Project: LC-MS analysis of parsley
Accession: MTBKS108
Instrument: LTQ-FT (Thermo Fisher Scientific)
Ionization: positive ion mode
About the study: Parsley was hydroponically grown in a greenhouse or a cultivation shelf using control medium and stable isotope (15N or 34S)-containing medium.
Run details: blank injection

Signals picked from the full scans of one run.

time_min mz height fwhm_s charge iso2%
103.54 515.2467 7.6e3 50 - -
103.54 608.3648 7.6e3 190 - -
103.54 425.0083 6.2e3 33 - -
103.54 474.2700 6.2e3 33 - -
103.54 640.4789 5.4e3 29 - -
103.54 579.4240 5.2e3 17 - -
103.54 564.3022 4.9e3 10 - -
103.54 610.5787 4.7e3 21 - -
103.54 963.5382 4.6e3 19 - -
103.57 480.4693 9.8e3 25 - -
103.57 406.2438 9.4e3 94 - -
103.57 517.2625 8.0e3 113 - -
103.57 403.1942 7.3e3 57 - -
103.57 441.2095 7.0e3 15 - -
103.57 473.2360 6.9e3 117 - -
103.57 466.3014 5.4e3 19 - -
103.57 467.2256 5.0e3 15 - -
103.57 608.3285 4.8e3 38 - -
103.57 688.4645 4.7e3 19 - -
103.61 504.2809 6.3e3 109 - -
103.61 532.3482 6.2e3 23 - -
103.61 850.2513 5.5e3 19 - -
103.61 582.3487 5.4e3 29 - -
103.61 272.1915 4.5e3 33 - -
103.64 457.2411 8.2e3 31 - -
103.64 573.2891 7.1e3 92 - -
103.64 452.3376 6.5e3 48 - -
103.64 631.3312 5.7e3 21 - -
103.64 408.2597 5.6e3 31 - -
103.64 388.2338 4.8e3 15 - -
103.68 632.4375 8.3e3 17 - -
103.68 470.2597 8.0e3 17 - -
103.68 464.2492 7.4e3 40 - -
103.68 624.2007 6.4e3 35 - -
103.68 582.3126 5.6e3 23 - -
103.68 610.1689 5.3e3 35 - -
103.68 644.4741 5.0e3 19 - -
103.68 640.5156 4.5e3 23 - -
103.68 610.3446 4.4e3 42 - -
103.71 517.3458 8.1e3 297 - -
